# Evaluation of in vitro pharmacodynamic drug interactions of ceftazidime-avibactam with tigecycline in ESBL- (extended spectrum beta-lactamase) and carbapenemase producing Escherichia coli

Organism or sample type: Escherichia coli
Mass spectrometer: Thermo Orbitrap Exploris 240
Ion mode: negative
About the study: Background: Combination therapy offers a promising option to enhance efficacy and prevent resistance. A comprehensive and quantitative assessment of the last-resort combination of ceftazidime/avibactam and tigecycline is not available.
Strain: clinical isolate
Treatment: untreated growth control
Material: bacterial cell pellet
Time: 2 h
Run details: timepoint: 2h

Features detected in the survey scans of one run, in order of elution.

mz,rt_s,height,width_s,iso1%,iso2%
313.2022,51,2.4e5,6,-,-
285.2436,51,2.3e5,4,-,-
267.1968,51,1.7e5,4,-,-
283.1917,51,1.6e5,4,-,-
375.2032,51,1.6e5,3,-,-
341.1796,51,1.5e5,4,-,-
245.1395,51,1.4e5,6,-,-
271.1917,51,1.2e5,4,-,-
319.1764,51,1.1e5,5,-,-
273.1345,51,1.1e5,5,-,-
331.1766,51,1.0e5,4,-,-
211.0977,51,9.3e4,7,-,-
195.1392,51,1.3e6,5,18,-
155.0716,51,9.2e5,5,-,-
113.0609,51,8.2e5,4,-,-
271.2281,51,7.9e5,4,-,-
257.1396,51,4.7e5,6,-,-
99.0452,51,4.5e5,7,-,-
363.2032,51,3.6e5,4,-,-
277.1447,51,3.6e5,3,-,-
97.0660,51,2.7e5,6,-,-
321.1556,51,2.4e5,4,-,-
253.1811,51,2.0e5,4,-,-
195.1028,51,1.7e5,7,-,-
95.0503,51,1.5e5,3,-,-
333.1558,51,1.5e5,2,-,-
207.1392,51,1.5e5,4,-,-
111.0452,51,1.4e5,3,-,-
317.2125,51,1.4e5,2,-,-
257.1759,51,1.1e5,6,-,-
379.2344,51,8.0e4,3,-,-
311.1866,52,1.4e6,3,18,-
183.1392,52,6.1e5,4,-,-
236.0964,52,5.4e5,2,-,-
305.1609,52,4.4e5,4,-,-
243.1967,52,4.4e5,3,-,-
298.0248,52,4.3e5,3,-,-
241.1084,52,4.3e5,3,-,-
241.1811,52,3.8e5,3,-,-
76.4997,52,3.7e5,2,-,-
247.1376,52,3.1e5,2,-,-
229.1810,52,2.8e5,4,-,-
257.2124,52,2.7e5,3,-,-
379.1977,52,2.5e5,4,-,-
255.1239,52,2.5e5,6,-,-
137.0609,52,1.9e5,2,-,-
761.4966,52,1.8e5,4,-,-
303.1451,52,1.5e5,3,-,-
847.4415,52,1.5e5,4,-,-
313.2386,52,1.5e5,5,-,-
325.1660,52,1.4e5,4,-,-
181.0871,52,1.0e5,4,-,-
265.1809,52,8.2e4,4,-,-
700.4917,53,1.6e6,8,53,-
730.5397,53,1.4e6,8,-,-
704.5135,53,1.4e6,8,17,-
169.1236,53,6.8e5,3,-,-
236.1055,53,5.7e5,3,-,-
269.1397,53,5.7e5,4,-,-
227.1655,53,5.2e5,2,-,-
241.1447,53,3.6e5,9,-,-
297.1710,53,3.1e5,4,-,-
281.1761,53,3.1e5,2,-,-
79.3906,53,2.9e5,7,-,-
215.1654,53,2.2e5,3,-,-
229.1447,53,2.2e5,7,-,-
279.0907,53,1.9e5,4,-,-
307.1554,53,1.9e5,2,-,-
285.2075,53,1.7e5,4,-,-
233.1760,53,1.5e5,4,-,-
329.1528,53,1.5e5,3,-,-
121.0296,53,1.3e5,17,-,-
243.1240,53,1.2e5,3,-,-
221.1314,53,1.2e5,2,-,-
82.5052,53,1.1e5,7,-,-
167.1080,53,1.1e5,3,-,-
269.1761,53,1.0e5,4,-,-
686.4761,53,1.9e6,7,40,-
674.4761,53,1.4e6,8,40,-
209.1549,53,7.3e5,4,-,-
213.1498,53,7.0e5,3,-,-
509.2887,53,6.7e5,3,22,-
691.5112,53,5.6e5,7,27,-
155.1079,53,3.4e5,3,-,-
266.0784,53,3.2e5,7,-,-
756.5539,53,2.4e5,8,56,-
219.1028,53,1.4e5,2,-,-
243.1603,53,1.3e5,3,-,-
253.1447,54,1.6e6,3,-,-
242.1764,54,1.6e6,4,-,-
249.1134,54,9.2e5,2,-,-
143.1079,54,9.0e5,2,-,-
478.2942,54,7.7e5,2,30,-
450.2629,54,7.6e5,2,-,-
79.6145,54,4.8e5,4,-,-
452.2787,54,4.6e5,2,-,-
177.0923,54,3.2e5,3,-,-
632.4293,54,3.1e5,4,30,-
648.4605,54,3.1e5,6,39,-
420.2432,54,2.8e5,2,-,-
